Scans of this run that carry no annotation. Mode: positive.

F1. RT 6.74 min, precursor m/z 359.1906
<productMz>115.977 128.990 146.997 183.034 201.049 202.051 203.061 215.063 224.073 228.067 229.055 233.084 236.070 239.057 247.066 254.084 262.916 265.077 320.882 341.180 342.184 359.189</productMz>
<RelativeIntensity>32 33 47 31 46 39 45 43 36 35 41 31 37 41 38 56 44 82 38 897 143 999</RelativeIntensity>

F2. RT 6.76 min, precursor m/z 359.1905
<productMz>97.968 110.974 123.012 128.986 133.989 147.000 165.010 166.017 183.033 185.049 201.043 203.061 229.065 236.074 241.076 247.065 254.084 265.076 266.081 341.179 342.185 359.190</productMz>
<RelativeIntensity>62 44 40 71 42 58 46 39 61 50 81 43 35 43 65 73 82 100 52 999 197 969</RelativeIntensity>

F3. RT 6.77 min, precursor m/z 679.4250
<productMz>184.075 283.264 341.179 342.146 342.184 343.189 359.191 360.193 361.202 363.186 375.190 377.136 377.201 378.204 379.211 382.198 395.213 476.235 494.246 600.210 639.273 676.414</productMz>
<RelativeIntensity>149 38 397 13 71 13 999 240 80 12 23 12 571 127 27 14 16 27 13 17 19 12</RelativeIntensity>

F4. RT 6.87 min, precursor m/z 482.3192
<productMz>71.086 95.086 109.103 123.116 164.130 184.075 244.084 283.264 284.267 285.275 310.312 339.287 341.306 342.309 402.357 482.313</productMz>
<RelativeIntensity>13 13 18 11 10 10 18 999 202 35 18 37 300 79 15 44</RelativeIntensity>

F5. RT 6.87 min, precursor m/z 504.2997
<productMz>102.092 104.105 120.965 164.009 184.074 206.071 283.227 283.264 284.267 285.271 341.305 342.311 380.316 381.315 459.261 461.266 504.297</productMz>
<RelativeIntensity>72 24 29 29 34 25 47 999 165 26 98 46 52 15 19 52 209</RelativeIntensity>

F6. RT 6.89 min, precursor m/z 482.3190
<productMz>85.103 97.101 109.103 164.131 184.074 244.086 283.200 283.264 284.268 285.274 310.314 339.287 341.306 342.312 402.360 482.315</productMz>
<RelativeIntensity>12 12 13 10 15 19 13 999 228 29 12 18 180 40 11 53</RelativeIntensity>

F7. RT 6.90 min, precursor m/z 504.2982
<productMz>102.092 120.966 142.084 146.974 164.010 184.073 206.073 283.264 284.268 285.271 337.203 341.307 342.312 380.317 381.319 459.245 461.263 462.270 504.297</productMz>
<RelativeIntensity>94 39 27 17 30 15 16 999 209 31 10 48 25 58 13 19 29 12 296</RelativeIntensity>

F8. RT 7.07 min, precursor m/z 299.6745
<productMz>86.098 104.107 112.992 118.921 125.000 131.003 136.932 139.033 149.014 154.942 172.954 180.960 184.073 190.964 192.959 198.968 210.968 216.978 228.978 244.027 246.990 248.943</productMz>
<RelativeIntensity>215 563 318 69 155 281 284 114 203 412 357 238 999 297 129 213 163 322 365 82 136 120</RelativeIntensity>

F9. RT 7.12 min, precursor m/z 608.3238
<productMz>86.098 104.107 162.946 184.074 185.079 216.981 254.993 286.037 341.309 465.230 465.360 477.229 495.232 503.247 504.244 506.292 507.294 562.316 563.323 605.425 606.427 608.323</productMz>
<RelativeIntensity>21 160 17 216 22 35 17 18 30 41 21 52 23 33 17 72 32 75 26 999 332 77</RelativeIntensity>

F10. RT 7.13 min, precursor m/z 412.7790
<productMz>86.097 125.000 163.017 181.024 184.073 190.963 319.197 331.217 337.166 337.205 338.206 339.221 341.240 347.224 354.879 355.215 356.214 357.232 359.242 365.234 368.884 370.881</productMz>
<RelativeIntensity>79 175 175 52 143 50 145 59 68 999 173 96 74 56 86 154 51 109 107 98 54 54</RelativeIntensity>

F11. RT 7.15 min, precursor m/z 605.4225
<productMz>98.986 104.107 184.074 185.074 341.303 342.307 343.320 463.302 473.309 477.230 495.239 561.280 562.316 605.424</productMz>
<RelativeIntensity>18 33 233 19 23 42 15 15 25 19 15 17 24 999</RelativeIntensity>

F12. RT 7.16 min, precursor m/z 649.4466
<productMz>184.074 185.076 463.299 464.321 509.383 511.359 587.295 646.396 647.406 649.451</productMz>
<RelativeIntensity>999 75 40 17 19 20 18 36 32 949</RelativeIntensity>

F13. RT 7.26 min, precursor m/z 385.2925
<productMz>125.001 154.939 184.083 283.264 284.264 314.882 331.220 385.293</productMz>
<RelativeIntensity>51 47 60 111 50 48 80 999</RelativeIntensity>

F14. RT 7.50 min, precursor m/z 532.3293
<productMz>102.092 142.085 222.042 311.296 312.299 313.303 408.345 409.351 532.330</productMz>
<RelativeIntensity>122 15 15 999 222 34 58 29 323</RelativeIntensity>

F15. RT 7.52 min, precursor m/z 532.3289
<productMz>102.091 146.973 222.044 311.296 312.243 312.299 313.302 408.348 409.351 532.328</productMz>
<RelativeIntensity>118 12 14 999 12 221 25 71 22 326</RelativeIntensity>

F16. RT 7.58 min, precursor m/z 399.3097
<productMz>86.096 163.016 184.073 297.283 313.208 321.211 329.885 331.216 337.209 338.204 339.221 340.225 357.231 399.309</productMz>
<RelativeIntensity>23 44 22 14 25 23 13 55 44 13 123 22 57 999</RelativeIntensity>

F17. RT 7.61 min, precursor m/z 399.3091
<productMz>86.098 125.001 163.020 175.018 184.073 313.203 321.213 331.214 332.213 337.207 339.222 357.231 358.233 399.309</productMz>
<RelativeIntensity>50 50 34 31 24 29 17 72 34 30 114 78 29 999</RelativeIntensity>

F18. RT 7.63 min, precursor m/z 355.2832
<productMz>229.074 285.174 303.185 304.193 317.180 335.192 355.283</productMz>
<RelativeIntensity>48 99 359 83 56 93 999</RelativeIntensity>

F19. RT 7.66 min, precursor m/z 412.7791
<productMz>86.097 124.999 163.016 181.026 184.074 198.970 311.297 319.195 320.195 331.217 337.207 338.208 339.222 341.196 341.245 347.225 355.215 357.230 359.246 365.237 366.244 410.251</productMz>
<RelativeIntensity>157 102 151 42 171 49 40 138 38 95 999 153 127 31 59 44 144 53 217 178 36 29</RelativeIntensity>

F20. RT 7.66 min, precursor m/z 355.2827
<productMz>90.976 285.174 303.185 304.190 317.181 321.196 335.191 355.283</productMz>
<RelativeIntensity>55 62 394 63 83 65 80 999</RelativeIntensity>

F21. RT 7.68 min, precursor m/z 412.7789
<productMz>86.097 125.001 163.015 184.073 190.961 303.187 319.194 320.199 331.213 337.205 338.208 339.221 341.232 347.224 354.873 355.214 356.217 357.229 359.248 365.239 366.241 410.241</productMz>
<RelativeIntensity>184 167 206 133 53 56 199 44 95 999 302 135 46 58 74 163 44 54 148 135 49 86</RelativeIntensity>

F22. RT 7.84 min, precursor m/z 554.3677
<productMz>184.074 299.202 365.229 417.817 426.318 426.824 478.329 504.341 506.358 509.321 554.374</productMz>
<RelativeIntensity>138 45 67 69 106 65 52 44 78 47 999</RelativeIntensity>

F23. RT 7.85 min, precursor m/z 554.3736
<productMz>184.076 264.270 299.197 337.210 339.229 365.238 426.324 426.822 427.325 478.329 504.345 506.355 532.384 551.860 554.374</productMz>
<RelativeIntensity>54 38 68 40 42 36 111 56 34 31 35 61 33 29 999</RelativeIntensity>

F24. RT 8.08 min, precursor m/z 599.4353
<productMz>184.073 319.195 320.199 325.216 337.206 338.210 339.208 341.199 355.217 356.224 504.351 506.367 596.713</productMz>
<RelativeIntensity>15 127 25 18 999 165 30 14 124 13 16 42 16</RelativeIntensity>

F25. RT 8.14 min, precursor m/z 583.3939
<productMz>400.854 452.818 478.336 558.009 580.355 581.356 583.396</productMz>
<RelativeIntensity>35 31 30 31 36 34 999</RelativeIntensity>

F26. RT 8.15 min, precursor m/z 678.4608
<productMz>184.075 185.078 398.367 495.408 678.458</productMz>
<RelativeIntensity>999 68 64 50 751</RelativeIntensity>

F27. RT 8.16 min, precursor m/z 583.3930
<productMz>402.853 478.328 519.263 558.016 583.394</productMz>
<RelativeIntensity>36 40 55 73 999</RelativeIntensity>

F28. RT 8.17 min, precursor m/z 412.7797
<productMz>86.096 125.001 163.017 181.025 184.074 198.968 216.978 228.981 311.295 319.197 320.199 331.216 337.206 338.208 339.219 341.201 341.241 355.214 357.233 359.252 365.233 366.244</productMz>
<RelativeIntensity>122 107 173 63 90 34 41 58 54 175 39 60 999 214 80 51 85 135 61 87 85 32</RelativeIntensity>

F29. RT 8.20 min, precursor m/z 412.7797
<productMz>86.096 98.985 125.001 163.017 172.954 181.027 184.074 319.193 331.218 337.206 338.210 339.216 341.239 342.240 347.232 351.190 355.217 356.221 357.237 359.250 360.250 365.234</productMz>
<RelativeIntensity>205 58 219 276 48 92 165 275 95 999 299 176 109 52 52 51 188 63 98 213 67 160</RelativeIntensity>

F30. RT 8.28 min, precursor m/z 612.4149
<productMz>184.075 612.416</productMz>
<RelativeIntensity>45 999</RelativeIntensity>

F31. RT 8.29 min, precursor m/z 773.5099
<productMz>146.981 164.011 184.074 185.079 629.480 631.563 756.510 770.490 773.516</productMz>
<RelativeIntensity>23 18 999 60 37 32 35 24 313</RelativeIntensity>

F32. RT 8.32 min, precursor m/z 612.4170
<productMz>313.207 331.217 337.101 612.415</productMz>
<RelativeIntensity>24 39 23 999</RelativeIntensity>

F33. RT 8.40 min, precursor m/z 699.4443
<productMz>125.000 184.074 311.296 312.298 333.208 339.292 389.231 390.234 696.653 697.652 699.445</productMz>
<RelativeIntensity>45 779 999 239 40 49 41 29 291 169 703</RelativeIntensity>

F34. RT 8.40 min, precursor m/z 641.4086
<productMz>390.850 410.873 639.394 641.407</productMz>
<RelativeIntensity>32 18 199 999</RelativeIntensity>

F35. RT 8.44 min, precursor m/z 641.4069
<productMz>339.219 357.232 560.361 638.381 639.391 641.410</productMz>
<RelativeIntensity>38 23 28 17 170 999</RelativeIntensity>

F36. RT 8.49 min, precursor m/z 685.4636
<productMz>184.075 311.295 312.297 317.207 319.225 327.227 333.199 335.225 339.221 340.215 373.236 389.229 391.246 398.364 399.375 478.330 479.328 682.437 682.635 683.441 683.637 685.465</productMz>
<RelativeIntensity>19 232 76 32 14 18 19 49 63 19 22 17 35 76 29 40 24 18 109 50 65 999</RelativeIntensity>

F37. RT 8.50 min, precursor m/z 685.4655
<productMz>184.075 311.297 312.298 313.293 317.211 327.229 333.208 335.217 339.218 340.222 357.233 389.232 391.248 398.368 399.367 478.329 479.329 682.425 682.631 683.448 683.638 685.464</productMz>
<RelativeIntensity>53 221 45 17 55 15 24 33 41 17 22 19 43 78 23 66 21 16 98 59 92 999</RelativeIntensity>

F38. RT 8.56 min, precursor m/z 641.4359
<productMz>184.075 621.431 639.396 641.437</productMz>
<RelativeIntensity>17 17 27 999</RelativeIntensity>

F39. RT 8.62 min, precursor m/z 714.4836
<productMz>184.074 311.293 490.808 575.452 575.500 577.511 714.485</productMz>
<RelativeIntensity>320 62 51 51 104 57 999</RelativeIntensity>

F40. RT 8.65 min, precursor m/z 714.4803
<productMz>184.072 311.293 575.504 711.671 714.484</productMz>
<RelativeIntensity>179 89 103 70 999</RelativeIntensity>

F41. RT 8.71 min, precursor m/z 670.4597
<productMz>184.073 667.409 670.458</productMz>
<RelativeIntensity>56 28 999</RelativeIntensity>

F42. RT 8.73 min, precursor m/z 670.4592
<productMz>184.074 670.458</productMz>
<RelativeIntensity>58 999</RelativeIntensity>

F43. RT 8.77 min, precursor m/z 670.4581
<productMz>184.073 311.290 505.348 670.454</productMz>
<RelativeIntensity>15 11 15 999</RelativeIntensity>

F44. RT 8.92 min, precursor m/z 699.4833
<productMz>117.093 184.076 226.953 311.296 312.299 313.290 339.292 674.434 696.650 697.445 697.657 699.479</productMz>
<RelativeIntensity>28 125 54 999 246 40 47 24 272 34 194 828</RelativeIntensity>

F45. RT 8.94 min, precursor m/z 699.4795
<productMz>184.072 226.949 283.263 311.295 312.300 313.304 329.244 664.449 674.113 696.592 696.652 697.445 697.651 699.477</productMz>
<RelativeIntensity>25 16 16 999 254 35 17 18 18 26 230 27 142 721</RelativeIntensity>

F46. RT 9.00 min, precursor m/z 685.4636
<productMz>283.265 311.296 312.299 319.230 333.203 389.238 398.365 399.370 621.426 659.772 682.639 683.451 683.630 683.771 685.466</productMz>
<RelativeIntensity>28 265 94 51 56 34 209 43 31 33 158 416 112 88 999</RelativeIntensity>

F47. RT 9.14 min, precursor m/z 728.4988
<productMz>146.983 175.142 184.076 339.292 550.781 585.502 725.503 726.432 728.500</productMz>
<RelativeIntensity>38 26 154 56 31 39 46 26 999</RelativeIntensity>

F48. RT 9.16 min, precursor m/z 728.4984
<productMz>184.074 339.290 340.292 341.304 500.814 725.454 725.843 726.499 728.499</productMz>
<RelativeIntensity>107 58 16 21 22 28 36 24 999</RelativeIntensity>

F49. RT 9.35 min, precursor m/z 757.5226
<productMz>86.096 146.983 184.074 185.077 551.501 573.476 697.476 757.521</productMz>
<RelativeIntensity>38 68 999 26 14 29 24 504</RelativeIntensity>

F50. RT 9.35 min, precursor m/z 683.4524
<productMz>311.296 398.364 680.509 683.453</productMz>
<RelativeIntensity>501 162 114 999</RelativeIntensity>

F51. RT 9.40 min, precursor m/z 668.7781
<productMz>311.290 333.195 335.223 391.248 668.777</productMz>
<RelativeIntensity>75 53 53 52 999</RelativeIntensity>

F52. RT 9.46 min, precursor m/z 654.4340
<productMz>226.954 654.433</productMz>
<RelativeIntensity>54 999</RelativeIntensity>

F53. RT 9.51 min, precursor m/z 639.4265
<productMz>158.964 226.951 311.291 322.867 390.858 430.851 458.840 639.424</productMz>
<RelativeIntensity>45 50 62 71 111 59 91 999</RelativeIntensity>

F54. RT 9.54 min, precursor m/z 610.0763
<productMz>184.075 255.232 283.267 608.396 608.467 610.073</productMz>
<RelativeIntensity>175 109 97 55 56 999</RelativeIntensity>

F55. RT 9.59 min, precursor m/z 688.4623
<productMz>90.978 685.450 686.453 688.456</productMz>
<RelativeIntensity>61 124 62 999</RelativeIntensity>

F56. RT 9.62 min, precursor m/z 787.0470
<productMz>86.097 125.001 146.985 164.010 184.074 185.076 186.080 341.302 534.850 600.508 603.535 604.542 605.549 606.551 647.504 649.514 766.174 766.511 783.573 784.555 785.523 787.044</productMz>
<RelativeIntensity>20 28 31 24 999 57 24 24 22 23 63 32 92 26 24 27 22 31 29 33 31 498</RelativeIntensity>

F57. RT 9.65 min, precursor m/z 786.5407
<productMz>125.001 146.982 184.075 185.078 186.079 226.954 265.253 341.311 466.869 490.816 600.505 603.541 604.538 605.551 647.504 649.512 724.501 782.567 783.466 783.573 784.578 786.542</productMz>
<RelativeIntensity>17 76 999 85 18 23 17 21 39 18 37 70 33 83 30 16 20 23 16 58 16 460</RelativeIntensity>

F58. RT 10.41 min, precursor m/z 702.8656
<productMz>90.978 158.965 226.952 294.941 362.925 430.914 699.417 699.982 700.445</productMz>
<RelativeIntensity>93 177 999 46 95 76 41 23 26</RelativeIntensity>

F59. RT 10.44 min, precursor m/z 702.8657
<productMz>90.977 129.986 158.965 226.952 227.957 265.965 294.938 362.930 430.917 699.481 699.513 700.481 700.523 701.340</productMz>
<RelativeIntensity>75 47 305 999 35 53 38 126 40 32 43 35 35 29</RelativeIntensity>

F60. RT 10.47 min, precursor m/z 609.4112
<productMz>129.989 158.965 226.953 255.235 265.962 283.263 609.410</productMz>
<RelativeIntensity>65 70 101 174 55 203 999</RelativeIntensity>

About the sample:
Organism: Mus musculus
MS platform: impact
Preparation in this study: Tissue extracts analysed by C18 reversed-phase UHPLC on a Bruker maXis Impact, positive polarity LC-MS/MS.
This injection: method: C18 RP-UHPLC positive maXis Impact; treatment: GBS colonization; material: uterus
Tags: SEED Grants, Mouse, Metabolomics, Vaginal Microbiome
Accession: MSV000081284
